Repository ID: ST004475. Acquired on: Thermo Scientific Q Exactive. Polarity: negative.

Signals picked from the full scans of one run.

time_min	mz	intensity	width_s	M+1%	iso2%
3.94	114.936	1.7e5	3	-	-
3.94	180.144	4.5e4	17	-	-
3.94	120.017	3.0e4	9	-	-
3.95	123.964	2.8e5	5	-	-
3.95	245.043	1.6e5	24	-	-
3.95	208.025	5.8e4	27	-	-
3.96	164.035	3.2e5	43	-	-
3.96	177.096	3.3e4	20	-	-
3.98	83.001	5.0e4	4	-	-
3.98	116.032	4.4e4	4	-	-
3.98	179.990	3.5e4	4	-	-
3.99	114.936	1.4e5	2	-	-
4.00	140.964	1.9e5	5	-	-
4.00	130.040	8.5e4	5	-	-
4.00	120.988	3.3e4	4	-	-
4.01	116.112	5.1e4	7	-	-
4.01	187.072	4.0e4	15	-	-
4.03	140.963	2.3e5	3	-	-
4.03	262.070	1.0e5	40	-	-
4.03	327.063	7.1e4	29	-	-
4.03	255.197	2.8e4	20	-	-
4.04	116.032	6.0e4	7	-	-
4.05	122.025	1.0e5	64	-	-
4.05	93.035	9.4e4	143	-	-
4.08	124.052	3.0e5	10	-	-
4.08	130.135	7.9e4	7	-	-
4.08	121.072	3.7e4	11	-	-
4.09	141.071	2.4e5	7	-	-
4.09	83.049	5.2e4	13	-	-
4.10	116.112	8.2e4	7	-	-
4.13	114.936	1.8e5	4	-	-
4.13	211.000	1.6e5	41	-	-
4.13	202.049	3.3e4	30	-	-
4.14	123.963	1.8e5	5	-	-
4.14	130.040	6.5e4	17	-	-
4.14	238.011	3.1e4	27	-	-
4.15	140.963	2.6e5	5	-	-
4.16	116.032	1.1e5	5	-	-
4.17	120.035	1.7e5	177	-	-
4.17	168.013	1.0e5	31	-	-
4.17	376.968	2.9e4	35	-	-
4.18	130.135	4.9e4	22	-	-
4.18	167.016	4.2e4	27	-	-
4.18	96.009	3.3e4	74	-	-
4.22	141.071	2.5e5	12	-	-
4.23	114.936	2.1e5	6	-	-
4.23	163.015	4.1e4	37	-	-
4.23	154.947	2.9e4	69	-	-
4.24	159.939	1.2e5	63	-	-
4.24	225.052	4.2e4	40	-	-
4.24	142.925	3.3e4	24	-	-
4.25	142.998	2.9e4	20	-	-
4.26	172.958	5.9e4	73	-	-
4.26	284.052	2.8e4	16	-	-
4.27	151.023	3.1e4	24	-	-
4.28	140.963	1.8e5	7	-	-
4.28	116.031	1.4e5	8	-	-
4.29	253.031	7.7e4	28	-	-
4.29	226.012	5.0e4	20	-	-
4.29	130.135	3.6e4	9	-	-
4.30	222.016	2.9e5	37	-	-
4.30	124.052	1.8e5	4	-	-
4.31	114.936	1.8e5	3	-	-
4.31	118.969	3.4e4	21	-	-
4.32	148.906	1.3e5	16	-	-
4.36	142.998	2.8e4	8	-	-
4.37	124.052	3.0e5	6	-	-
4.37	166.014	2.8e5	39	-	-
4.37	141.071	2.8e5	3	-	-
4.37	210.016	9.7e4	23	-	-
4.37	433.244	3.5e4	7	-	-
4.38	124.984	3.1e5	17	-	-
4.38	123.963	2.7e5	3	-	-
4.38	148.906	1.6e5	9	-	-
4.38	123.057	1.3e5	140	-	-
4.38	222.096	9.3e4	15	-	-
4.38	120.979	7.4e4	7	-	-
4.38	161.885	5.8e4	12	-	-
4.38	221.100	4.7e4	14	-	-
4.38	193.025	3.9e4	20	-	-
4.38	426.198	3.9e4	19	-	-
4.38	187.107	3.7e4	122	-	-
4.38	321.192	3.3e4	9	-	-
4.38	254.107	3.0e4	8	-	-
4.38	289.166	2.9e4	8	-	-
4.38	156.060	2.9e4	61	-	-
4.39	140.963	2.1e5	3	-	-
4.39	165.030	1.1e5	11	-	-
4.39	289.129	8.1e4	20	-	-
4.39	299.150	6.8e4	12	-	-
4.39	303.145	5.8e4	14	-	-
4.39	108.022	4.1e4	17	-	-
4.39	121.072	3.9e4	43	-	-
4.39	417.213	3.2e4	8	-	-
4.39	127.948	3.1e4	4	-	-
4.39	121.014	3.1e4	5	-	-
4.39	139.040	3.1e4	24	-	-
4.39	185.045	3.0e4	4	-	-
4.39	424.183	2.8e4	16	-	-
4.39	255.026	2.8e4	17	-	-
